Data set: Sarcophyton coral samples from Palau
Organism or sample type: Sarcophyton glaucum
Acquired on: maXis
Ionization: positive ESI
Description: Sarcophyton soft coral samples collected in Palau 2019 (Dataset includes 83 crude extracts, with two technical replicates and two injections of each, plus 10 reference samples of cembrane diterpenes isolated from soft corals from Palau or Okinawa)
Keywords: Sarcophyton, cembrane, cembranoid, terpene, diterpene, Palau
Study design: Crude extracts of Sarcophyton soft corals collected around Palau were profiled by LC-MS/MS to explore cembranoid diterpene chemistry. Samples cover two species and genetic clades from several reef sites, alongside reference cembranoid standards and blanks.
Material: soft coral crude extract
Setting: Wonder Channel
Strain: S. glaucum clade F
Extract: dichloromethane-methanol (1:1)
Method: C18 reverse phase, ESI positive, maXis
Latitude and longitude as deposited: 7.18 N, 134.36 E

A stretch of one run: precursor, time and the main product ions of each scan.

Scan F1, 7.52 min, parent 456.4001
84.9944 : 85, 85.9972 : 4, 144.0760 : 12,
397.3240 : 15, 398.3257 : 5, 456.4002 : 100

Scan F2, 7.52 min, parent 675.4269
151.0873 : 4, 179.0851 : 18, 299.1886 : 8,
339.1834 : 13, 340.1889 : 12, 341.1964 : 15,
343.2162 : 4, 355.2153 : 17, 356.1869 : 9,
356.2191 : 12, 357.1927 : 6, 625.3890 : 11,
626.3932 : 6, 643.3991 : 8, 644.4018 : 4,
672.4316 : 77, 673.4422 : 100

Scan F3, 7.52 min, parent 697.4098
332.1877 : 4, 339.1830 : 13, 340.1860 : 5,
353.1995 : 52, 354.2025 : 11, 355.1801 : 4,
367.1796 : 73, 368.1835 : 18, 369.1930 : 4,
381.1945 : 6, 383.2124 : 4, 511.4683 : 5,
637.3860 : 6, 639.4043 : 19, 640.4070 : 6,
657.4072 : 4, 695.3945 : 8, 697.4100 : 100

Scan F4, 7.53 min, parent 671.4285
179.0856 : 4, 338.1743 : 6, 339.1827 : 25,
340.1885 : 10, 341.1971 : 7, 353.1999 : 23,
354.2060 : 28, 355.2141 : 32, 356.2199 : 8,
625.3942 : 3, 653.4205 : 4, 655.4326 : 4,
669.4128 : 69, 671.4278 : 100

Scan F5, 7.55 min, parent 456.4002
84.9942 : 65, 85.9979 : 5, 109.0707 : 3,
123.0899 : 3, 144.0766 : 12, 295.2864 : 3,
397.3225 : 16, 398.3207 : 4, 456.3997 : 100

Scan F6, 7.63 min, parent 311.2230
84.9260 : 7, 107.0558 : 7, 108.0559 : 6,
119.0594 : 11, 121.0726 : 7, 123.0877 : 9,
135.0910 : 7, 142.0505 : 6, 149.0702 : 6,
155.0622 : 9, 157.0742 : 7, 177.1067 : 7,
185.1115 : 7, 229.0927 : 6, 253.1807 : 10,
268.2857 : 9, 309.1140 : 8, 311.2224 : 100

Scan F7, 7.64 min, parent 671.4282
339.1838 : 24, 340.1882 : 9, 341.1970 : 3,
353.1999 : 38, 354.2033 : 9, 355.2147 : 17,
356.1894 : 6, 356.2176 : 5, 627.4396 : 2,
653.4203 : 8, 654.4196 : 3, 669.4136 : 50,
671.4290 : 100

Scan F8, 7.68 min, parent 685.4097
339.1833 : 9, 353.1995 : 62, 354.2040 : 14,
355.1788 : 78, 356.1834 : 18, 357.1900 : 4,
369.1955 : 4, 381.1952 : 5, 397.1910 : 5,
399.2077 : 11, 623.4096 : 5, 625.4205 : 4,
655.3982 : 4, 682.6033 : 4, 683.3997 : 31,
685.4097 : 100

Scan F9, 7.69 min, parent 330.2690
95.0530 : 35, 105.0399 : 45, 107.0546 : 78,
109.0703 : 34, 119.0564 : 49, 121.0727 : 43,
133.0736 : 47, 135.0906 : 36, 145.0767 : 33,
147.0928 : 76, 149.1066 : 47, 159.0923 : 46,
161.1091 : 50, 173.1099 : 30, 175.1267 : 33,
201.1419 : 31, 271.2298 : 37, 330.2684 : 100

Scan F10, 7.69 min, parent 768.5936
184.0521 : 100, 185.0551 : 6, 449.2615 : 9,
765.4719 : 24, 766.4753 : 17, 768.5933 : 7

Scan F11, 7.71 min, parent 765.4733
184.0520 : 100, 428.3681 : 31, 429.3726 : 10,
449.2615 : 8, 765.4737 : 16

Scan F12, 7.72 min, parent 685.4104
339.1836 : 7, 353.1634 : 3, 353.2002 : 26,
354.2069 : 8, 355.1792 : 51, 356.1824 : 12,
357.1920 : 3, 367.2131 : 3, 369.1952 : 5,
371.2121 : 4, 397.1913 : 8, 399.2077 : 5,
623.4103 : 4, 625.4185 : 4, 682.6004 : 4,
683.4211 : 19, 683.6037 : 4, 685.4097 : 100

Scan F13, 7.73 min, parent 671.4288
339.1830 : 30, 340.1873 : 7, 341.1991 : 6,
353.1992 : 7, 354.2046 : 2, 355.2157 : 38,
356.2185 : 10, 385.1918 : 2, 627.4367 : 2,
653.4191 : 4, 654.4222 : 2, 655.4323 : 4,
656.4380 : 2, 669.4142 : 14, 671.4289 : 100

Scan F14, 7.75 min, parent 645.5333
203.0875 : 42, 262.2377 : 11, 264.2549 : 71,
265.2578 : 12, 280.2502 : 33, 333.1958 : 15,
339.1844 : 19, 373.2311 : 17, 500.4794 : 19,
502.4950 : 84, 503.4994 : 38, 518.4902 : 11,
520.5066 : 100, 521.5093 : 43, 522.5217 : 68,
523.5237 : 19, 642.4225 : 26, 643.4320 : 53

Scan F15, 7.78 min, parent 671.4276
179.0849 : 3, 339.1833 : 44, 340.1886 : 12,
341.1995 : 9, 353.2003 : 11, 354.2049 : 4,
355.1801 : 9, 355.2155 : 51, 356.1865 : 4,
356.2187 : 11, 653.4164 : 6, 654.4205 : 4,
655.4318 : 2, 669.4122 : 17, 671.4261 : 100

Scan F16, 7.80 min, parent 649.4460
135.0907 : 12, 159.0939 : 9, 161.1095 : 9,
199.1277 : 9, 203.0876 : 47, 255.1943 : 14,
264.2544 : 13, 265.2568 : 13, 299.1881 : 11,
301.2048 : 20, 333.1963 : 24, 339.1832 : 49,
340.1889 : 10, 373.2279 : 31, 503.4986 : 36,
521.5096 : 33, 522.5209 : 100, 523.5252 : 33

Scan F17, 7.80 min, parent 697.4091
301.2035 : 1, 333.1936 : 1, 339.1811 : 2,
353.1997 : 13, 354.2041 : 4, 355.1814 : 1,
367.1798 : 23, 368.1835 : 6, 381.1958 : 2,
383.2147 : 1, 413.1898 : 1, 639.4059 : 2,
640.4056 : 1, 641.4176 : 1, 653.4144 : 1,
655.4009 : 1, 695.4020 : 3, 697.4092 : 100

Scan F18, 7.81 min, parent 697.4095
339.1849 : 2, 353.2008 : 13, 354.2046 : 4,
367.1796 : 26, 368.1833 : 6, 369.1917 : 1,
381.1964 : 1, 639.4024 : 3, 641.4174 : 1,
695.3933 : 2, 697.4095 : 100

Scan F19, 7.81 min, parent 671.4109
179.0853 : 8, 339.1833 : 100, 340.1884 : 34,
341.1987 : 13, 342.2039 : 5, 353.1995 : 12,
354.2053 : 6, 355.1798 : 47, 355.2147 : 39,
356.1863 : 26, 357.1934 : 7, 385.1916 : 4,
625.3846 : 7, 643.4043 : 5, 653.4109 : 5,
669.4142 : 31

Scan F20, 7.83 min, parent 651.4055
151.0510 : 6, 163.0521 : 9, 165.0683 : 17,
177.0686 : 12, 203.0875 : 100, 204.0899 : 12,
205.1029 : 6, 273.1708 : 9, 283.1568 : 11,
301.1678 : 21, 302.1714 : 7, 333.1961 : 92,
334.1997 : 17, 341.1985 : 8, 373.2284 : 74,
374.2328 : 19, 523.5255 : 14, 651.3990 : 13

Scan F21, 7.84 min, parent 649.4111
151.0503 : 8, 163.0514 : 12, 165.0680 : 16,
177.0691 : 7, 203.0874 : 100, 204.0911 : 16,
273.1711 : 10, 283.1565 : 10, 301.1678 : 20,
329.2007 : 6, 333.1958 : 81, 334.1989 : 17,
373.2285 : 64, 374.2322 : 17, 503.4980 : 11,
521.5104 : 11, 522.5218 : 34, 523.5255 : 11

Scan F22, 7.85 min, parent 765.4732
184.0523 : 100, 185.0561 : 4, 449.2617 : 43,
450.2654 : 15, 451.2728 : 4, 765.4729 : 88

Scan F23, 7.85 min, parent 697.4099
184.0522 : 25, 301.2016 : 6, 333.1967 : 8,
339.1807 : 7, 351.1835 : 5, 353.2009 : 56,
354.2014 : 11, 355.1809 : 7, 367.1786 : 64,
368.1835 : 16, 369.1935 : 5, 399.2057 : 6,
637.3928 : 5, 639.3989 : 17, 640.4078 : 6,
694.4518 : 5, 695.3962 : 11, 697.4104 : 100

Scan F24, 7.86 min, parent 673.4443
339.1841 : 22, 340.1870 : 6, 341.1980 : 9,
342.2056 : 2, 353.2009 : 4, 354.2051 : 3,
355.1804 : 11, 355.2155 : 15, 356.1848 : 4,
356.2199 : 3, 528.5128 : 2, 546.5227 : 2,
655.4338 : 8, 656.4399 : 4, 670.4178 : 6,
671.4025 : 41, 673.4445 : 100

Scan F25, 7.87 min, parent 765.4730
184.0520 : 100, 185.0559 : 5, 449.2611 : 16,
450.2653 : 5, 765.4720 : 30

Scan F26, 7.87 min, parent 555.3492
123.0507 : 1, 159.0927 : 1, 197.0215 : 1,
223.0456 : 1, 225.0244 : 1, 299.0518 : 1,
339.1879 : 1, 353.1511 : 1, 355.0623 : 1,
355.1787 : 2, 381.2898 : 13, 382.2947 : 3,
553.2563 : 1, 553.3390 : 1, 553.3764 : 1,
555.3480 : 100

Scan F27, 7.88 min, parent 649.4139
121.0727 : 8, 203.0876 : 21, 264.2542 : 13,
265.2575 : 11, 280.2505 : 9, 301.1681 : 7,
301.2048 : 13, 333.1949 : 15, 337.1708 : 7,
367.1786 : 28, 373.2316 : 10, 397.1942 : 8,
503.4976 : 26, 504.5021 : 9, 521.5085 : 34,
522.5211 : 100, 523.5253 : 33, 647.4578 : 8

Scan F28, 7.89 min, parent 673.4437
262.2391 : 3, 339.1834 : 15, 340.1881 : 8,
341.1995 : 17, 342.2010 : 4, 353.2002 : 11,
354.2058 : 7, 355.1807 : 9, 355.2144 : 28,
356.1860 : 5, 356.2198 : 9, 385.1920 : 4,
528.5123 : 5, 546.5236 : 4, 655.4302 : 5,
670.4157 : 24, 671.4257 : 65, 673.4434 : 100

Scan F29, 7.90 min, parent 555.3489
117.0384 : 1, 123.0907 : 2, 135.0888 : 2,
165.0709 : 1, 223.0480 : 2, 296.3143 : 2,
335.1785 : 2, 339.1845 : 4, 349.1877 : 1,
353.1635 : 1, 355.1773 : 2, 381.2891 : 12,
382.2898 : 4, 552.6038 : 2, 553.2520 : 2,
553.3515 : 3, 553.6050 : 1, 555.3494 : 100

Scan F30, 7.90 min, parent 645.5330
262.2397 : 15, 264.2539 : 75, 265.2575 : 16,
280.2505 : 37, 281.2542 : 10, 325.2050 : 10,
500.4778 : 24, 501.4838 : 9, 502.4960 : 84,
503.4981 : 39, 504.5049 : 11, 518.4908 : 19,
520.5052 : 100, 521.5085 : 31, 522.5211 : 93,
523.5244 : 27, 642.4217 : 29, 643.4321 : 35

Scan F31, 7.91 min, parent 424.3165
94.9998 : 1, 99.0120 : 1, 121.0728 : 1,
136.0455 : 2, 137.0540 : 5, 157.0787 : 2,
159.0938 : 2, 164.0808 : 2, 169.0475 : 3,
173.1109 : 1, 191.0873 : 2, 192.1142 : 2,
206.1297 : 2, 248.1851 : 2, 360.3151 : 13,
361.3218 : 4, 409.2885 : 4, 424.3153 : 100

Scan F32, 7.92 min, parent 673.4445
262.2393 : 2, 339.1825 : 5, 340.1891 : 3,
341.1982 : 17, 342.2018 : 4, 353.1992 : 4,
354.2045 : 5, 355.2155 : 20, 356.2171 : 4,
528.5099 : 3, 546.5229 : 3, 548.5352 : 2,
653.4187 : 2, 655.4344 : 5, 656.4421 : 2,
670.4181 : 10, 671.4266 : 33, 673.4443 : 100

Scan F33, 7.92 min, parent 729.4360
184.0531 : 9, 339.1834 : 5, 353.1995 : 25,
354.2039 : 6, 399.2074 : 74, 400.2104 : 18,
401.2161 : 3, 727.4227 : 3, 729.4359 : 100

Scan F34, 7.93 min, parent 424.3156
150.0640 : 6, 169.0541 : 4, 173.0755 : 6,
179.1197 : 5, 184.0551 : 4, 184.9884 : 4,
187.0887 : 4, 198.1198 : 3, 206.1349 : 4,
215.1225 : 3, 223.1259 : 4, 225.1469 : 4,
245.1214 : 4, 285.2021 : 3, 360.3142 : 11,
409.3031 : 4, 421.2349 : 4, 424.3156 : 100

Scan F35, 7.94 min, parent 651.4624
105.0394 : 13, 109.0726 : 13, 121.0724 : 13,
133.0750 : 13, 159.0937 : 14, 161.1090 : 13,
199.1283 : 17, 253.1782 : 16, 255.1973 : 16,
299.1886 : 17, 301.2031 : 25, 339.1806 : 15,
367.1797 : 100, 368.1833 : 23, 522.5196 : 18,
523.5250 : 68, 524.5261 : 14, 571.4135 : 13

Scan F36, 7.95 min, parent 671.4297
262.2390 : 3, 339.1830 : 16, 340.1870 : 5,
341.1977 : 6, 342.2017 : 2, 353.1990 : 10,
354.2031 : 2, 355.2160 : 32, 356.2195 : 8,
357.1975 : 2, 385.1881 : 2, 528.5111 : 4,
529.5126 : 2, 546.5222 : 5, 547.5233 : 2,
653.4161 : 3, 669.4126 : 19, 671.4295 : 100

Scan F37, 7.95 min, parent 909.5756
184.0518 : 3, 357.1964 : 3, 390.0261 : 4,
445.2671 : 4, 459.3056 : 19, 460.3080 : 8,
473.2461 : 3, 501.2457 : 5, 541.3665 : 4,
555.3495 : 3, 593.3657 : 3, 849.5538 : 7,
850.5572 : 5, 851.5495 : 6, 905.5295 : 8,
906.5286 : 29, 907.5371 : 12, 909.5732 : 100

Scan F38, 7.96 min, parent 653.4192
337.1644 : 3, 339.1820 : 7, 341.2013 : 5,
353.2022 : 2, 355.1831 : 3, 367.1801 : 54,
368.1831 : 13, 369.1859 : 3, 651.3941 : 3,
653.4187 : 100

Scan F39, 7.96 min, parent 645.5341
262.2387 : 17, 264.2538 : 58, 265.2559 : 14,
280.2503 : 32, 337.1676 : 11, 339.1815 : 9,
341.2005 : 11, 397.1931 : 10, 500.4798 : 22,
502.4940 : 86, 503.4989 : 27, 518.4889 : 21,
520.5067 : 85, 521.5086 : 30, 522.5219 : 100,
523.5256 : 21, 642.4218 : 20, 643.4343 : 62

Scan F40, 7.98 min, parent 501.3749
68.9950 : 43, 71.0483 : 35, 72.0533 : 10,
85.0671 : 82, 96.9964 : 100, 98.9426 : 9,
103.0073 : 51, 107.0534 : 11, 145.0255 : 29,
157.0251 : 14, 219.0476 : 13, 255.1010 : 9,
341.2294 : 10, 355.3095 : 17, 485.3353 : 14,
499.2880 : 10, 499.3637 : 17, 501.3811 : 18

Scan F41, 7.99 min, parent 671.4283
262.2389 : 9, 339.1844 : 17, 341.1974 : 5,
353.2007 : 12, 354.2021 : 5, 355.2156 : 18,
356.2210 : 9, 385.1927 : 9, 528.5120 : 15,
529.5138 : 7, 530.5250 : 5, 546.5222 : 15,
547.5276 : 5, 548.5375 : 5, 653.4193 : 4,
668.3972 : 6, 669.4106 : 39, 671.4294 : 100

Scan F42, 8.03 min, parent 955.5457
184.0515 : 2, 339.1809 : 2, 355.1808 : 2,
437.1894 : 6, 438.1940 : 2, 440.3129 : 6,
541.3692 : 23, 542.3688 : 6, 623.4061 : 5,
624.4150 : 3, 626.4239 : 2, 641.4196 : 7,
642.4255 : 2, 653.3162 : 7, 654.3149 : 2,
705.3425 : 2, 953.5865 : 2, 955.5439 : 100

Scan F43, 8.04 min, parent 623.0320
338.1777 : 5, 339.1834 : 43, 340.1884 : 8,
393.9640 : 4, 455.9833 : 5, 461.2714 : 6,
477.9852 : 13, 540.0043 : 37, 558.0170 : 10,
621.3959 : 5, 623.0312 : 100

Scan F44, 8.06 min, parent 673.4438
262.2383 : 4, 339.1849 : 3, 340.1889 : 2,
341.1989 : 11, 353.1992 : 3, 355.2159 : 16,
356.2184 : 3, 385.1910 : 2, 528.5120 : 5,
529.5185 : 2, 546.5217 : 7, 547.5230 : 3,
653.4198 : 3, 655.4326 : 5, 656.4352 : 3,
670.4199 : 4, 671.4302 : 48, 673.4442 : 100

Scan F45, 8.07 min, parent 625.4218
338.1753 : 4, 339.1832 : 33, 340.1873 : 9,
477.9846 : 5, 540.0032 : 12, 558.0143 : 4,
622.0289 : 100, 623.0321 : 23, 623.4061 : 14,
625.4218 : 41

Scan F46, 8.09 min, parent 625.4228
338.1749 : 6, 339.1829 : 67, 340.1866 : 18,
477.9852 : 5, 540.0051 : 13, 558.0175 : 5,
607.4098 : 5, 622.0288 : 100, 623.0319 : 22,
623.4067 : 46, 625.4222 : 70

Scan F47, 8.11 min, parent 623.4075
289.9312 : 4, 331.9436 : 8, 339.1837 : 100,
340.1873 : 21, 351.9523 : 5, 393.9622 : 14,
413.9734 : 8, 415.9684 : 10, 455.9839 : 13,
475.9898 : 18, 477.9842 : 28, 540.0037 : 75,
541.0051 : 10, 545.2549 : 7, 558.0153 : 24,
605.2740 : 5, 621.3929 : 5, 623.4072 : 56

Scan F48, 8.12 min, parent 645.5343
262.2387 : 19, 264.2543 : 72, 265.2567 : 18,
280.2512 : 44, 339.1833 : 10, 355.1776 : 23,
356.1820 : 28, 500.4796 : 19, 502.4962 : 98,
503.4996 : 37, 518.4893 : 28, 519.4952 : 11,
520.5066 : 93, 521.5107 : 35, 522.5220 : 100,
523.5244 : 27, 642.4217 : 72, 643.4309 : 66

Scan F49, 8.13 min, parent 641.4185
262.2365 : 4, 264.2554 : 13, 280.2499 : 4,
325.2000 : 3, 339.1848 : 5, 341.1942 : 3,
353.1650 : 6, 355.1790 : 66, 356.1845 : 15,
500.4824 : 5, 502.4940 : 15, 518.4942 : 5,
520.5054 : 12, 521.5078 : 3, 625.4228 : 3,
639.4058 : 9, 641.4177 : 100

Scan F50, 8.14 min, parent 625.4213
339.1834 : 16, 340.1880 : 5, 477.9860 : 5,
540.0038 : 12, 558.0151 : 4, 622.0288 : 100,
623.0314 : 23, 623.4073 : 7, 625.4216 : 26

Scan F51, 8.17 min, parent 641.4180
262.2380 : 6, 264.2541 : 13, 280.2490 : 6,
309.2097 : 3, 325.2047 : 5, 339.1833 : 6,
341.1993 : 5, 353.1628 : 4, 355.1791 : 70,
356.1829 : 18, 357.1906 : 4, 500.4771 : 7,
502.4942 : 16, 518.4914 : 8, 520.5066 : 15,
639.4034 : 11, 641.4179 : 100

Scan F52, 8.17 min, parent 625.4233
339.1831 : 14, 340.1900 : 5, 477.9843 : 4,
540.0051 : 13, 622.0292 : 100, 623.0312 : 22,
623.4062 : 9, 625.4231 : 28

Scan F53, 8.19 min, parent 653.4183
367.1797 : 100, 368.1832 : 23, 653.4186 : 30

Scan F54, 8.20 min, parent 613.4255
121.0724 : 9, 133.0750 : 9, 147.0923 : 11,
151.0877 : 29, 161.0733 : 11, 173.1106 : 10,
175.1261 : 62, 176.1312 : 9, 179.0851 : 100,
180.0880 : 9, 187.1269 : 14, 231.1209 : 22,
377.2388 : 18, 461.3001 : 11, 595.4167 : 16,
596.4174 : 10, 611.4181 : 8, 613.4265 : 17

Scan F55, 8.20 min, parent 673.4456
262.2381 : 19, 308.2846 : 8, 337.1684 : 7,
339.1831 : 14, 340.1866 : 8, 341.1998 : 6,
353.1989 : 8, 355.2130 : 14, 356.1862 : 8,
385.1920 : 8, 528.5126 : 34, 529.5192 : 12,
546.5231 : 33, 547.5266 : 12, 548.5276 : 6,
670.4152 : 18, 671.4286 : 55, 673.4445 : 100

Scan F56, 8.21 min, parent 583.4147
105.0392 : 73, 119.0563 : 87, 133.0740 : 72,
145.0758 : 98, 147.0917 : 62, 157.0771 : 100,
159.0919 : 61, 161.1097 : 62, 169.0774 : 54,
171.0945 : 69, 173.1101 : 84, 183.0968 : 76,
185.1119 : 57, 197.1119 : 73, 199.1283 : 65,
209.1134 : 79, 235.1307 : 56, 275.1651 : 58

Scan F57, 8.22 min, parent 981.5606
109.0718 : 1, 184.0519 : 1, 339.1832 : 1,
355.1770 : 1, 371.1767 : 1, 623.4055 : 1,
624.4174 : 1, 625.4328 : 1, 669.4211 : 1,
671.3989 : 1, 679.3315 : 9, 680.3372 : 4,
705.3483 : 4, 706.3593 : 1, 819.5004 : 1,
820.5129 : 1, 979.6600 : 1, 981.5610 : 100

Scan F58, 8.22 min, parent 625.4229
339.1834 : 27, 340.1874 : 8, 477.9854 : 5,
540.0037 : 13, 558.0159 : 5, 622.0291 : 100,
623.0323 : 26, 623.4068 : 15, 625.4229 : 35

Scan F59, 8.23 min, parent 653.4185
84.9956 : 7, 237.0568 : 6, 260.2234 : 9,
301.2021 : 7, 323.1855 : 5, 325.2049 : 8,
339.1862 : 13, 341.2000 : 9, 353.1638 : 19,
353.1991 : 10, 354.1689 : 7, 367.1807 : 100,
368.1824 : 20, 369.1871 : 5, 370.2079 : 5,
650.4368 : 5, 651.4105 : 14, 653.4172 : 54

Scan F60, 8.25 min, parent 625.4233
339.1831 : 33, 340.1873 : 10, 477.9854 : 5,
540.0032 : 13, 622.0286 : 100, 623.0322 : 23,
623.4067 : 19, 625.4212 : 30

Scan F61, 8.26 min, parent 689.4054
121.0717 : 5, 175.0874 : 9, 176.0562 : 6,
184.0516 : 34, 193.0996 : 7, 353.1624 : 10,
353.1991 : 7, 354.1681 : 5, 355.1789 : 100,
356.1853 : 98, 357.1931 : 45, 358.1979 : 14,
359.2061 : 9, 369.1954 : 7, 371.2065 : 8,
626.4196 : 6, 686.4521 : 15, 687.4144 : 41

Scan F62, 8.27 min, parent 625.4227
339.1830 : 46, 340.1866 : 11, 477.9828 : 4,
540.0053 : 13, 558.0151 : 4, 622.0284 : 100,
623.0317 : 24, 623.4060 : 25, 625.4217 : 33

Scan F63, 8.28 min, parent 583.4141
84.9946 : 34, 119.0577 : 69, 131.0595 : 36,
133.0734 : 56, 143.0595 : 44, 145.0752 : 55,
157.0776 : 100, 159.0929 : 48, 171.0927 : 47,
173.1109 : 53, 183.0957 : 80, 185.1097 : 36,
197.1147 : 47, 199.1284 : 48, 209.1124 : 48,
223.1300 : 35, 235.1331 : 36, 263.1634 : 34

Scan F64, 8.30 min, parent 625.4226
339.1831 : 42, 340.1867 : 11, 477.9883 : 6,
540.0027 : 15, 558.0167 : 5, 622.0289 : 100,
623.0316 : 24, 623.4068 : 13, 625.4222 : 43

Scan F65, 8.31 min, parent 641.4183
264.2540 : 7, 355.1793 : 100, 356.1830 : 23,
357.1859 : 4, 500.4786 : 4, 502.4951 : 9,
520.5078 : 12, 639.4062 : 5, 641.4185 : 55

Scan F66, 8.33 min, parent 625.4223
339.1835 : 30, 340.1879 : 8, 477.9867 : 5,
540.0029 : 13, 558.0143 : 5, 622.0284 : 100,
623.0309 : 22, 623.4072 : 9, 625.4219 : 31

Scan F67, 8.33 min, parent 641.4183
262.2359 : 5, 264.2537 : 11, 280.2496 : 8,
339.1828 : 8, 341.1998 : 5, 355.1788 : 100,
356.1821 : 24, 500.4792 : 10, 502.4947 : 18,
518.4898 : 10, 520.5074 : 20, 639.4017 : 12,
641.4180 : 97

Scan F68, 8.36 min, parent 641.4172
262.2378 : 6, 264.2534 : 19, 280.2514 : 6,
339.1836 : 10, 341.1978 : 5, 353.1630 : 4,
355.1790 : 92, 356.1825 : 21, 357.1882 : 5,
500.4794 : 7, 502.4974 : 23, 518.4907 : 11,
520.5062 : 21, 639.4008 : 12, 641.4174 : 100

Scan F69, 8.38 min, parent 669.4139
165.0682 : 11, 262.2381 : 15, 301.1701 : 4,
333.1962 : 7, 334.2029 : 7, 339.1833 : 48,
340.1887 : 17, 353.1993 : 39, 354.2031 : 11,
355.1810 : 5, 355.2182 : 5, 356.1874 : 11,
528.5117 : 22, 529.5145 : 4, 546.5230 : 24,
547.5220 : 5, 667.5146 : 5, 669.4142 : 100

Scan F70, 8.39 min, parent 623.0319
289.9307 : 6, 290.9143 : 5, 307.1927 : 5,
331.9411 : 8, 339.1830 : 88, 340.1868 : 18,
351.9489 : 8, 393.9620 : 19, 413.9698 : 10,
415.9664 : 9, 455.9818 : 12, 457.9781 : 6,
475.9901 : 18, 477.9856 : 30, 540.0040 : 85,
541.0086 : 11, 558.0139 : 22, 623.0313 : 100

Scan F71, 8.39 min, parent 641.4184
262.2369 : 11, 264.2531 : 20, 280.2519 : 13,
327.2162 : 4, 339.1835 : 12, 341.1971 : 7,
353.1622 : 4, 355.1799 : 70, 356.1832 : 11,
357.1918 : 6, 388.1950 : 5, 500.4793 : 12,
501.4861 : 4, 502.4939 : 28, 518.4916 : 14,
520.5045 : 28, 639.4040 : 17, 641.4169 : 100

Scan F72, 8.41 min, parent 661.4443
339.1832 : 13, 357.1947 : 100, 358.1977 : 21,
359.2062 : 6, 361.2258 : 5, 659.4514 : 7,
661.4434 : 19

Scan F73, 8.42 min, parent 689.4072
165.0709 : 10, 175.0884 : 10, 184.0521 : 15,
333.1954 : 12, 341.1976 : 15, 355.1783 : 100,
355.2136 : 26, 356.1856 : 53, 357.1947 : 52,
359.2087 : 19, 367.1800 : 10, 369.1974 : 17,
371.2124 : 17, 400.2071 : 10, 625.4280 : 9,
653.4144 : 10, 686.4468 : 45, 687.4455 : 47

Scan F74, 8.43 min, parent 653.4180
84.9944 : 4, 325.2030 : 5, 339.1841 : 6,
353.1989 : 7, 367.1795 : 86, 368.1836 : 24,
369.1914 : 5, 651.4061 : 5, 653.4182 : 100
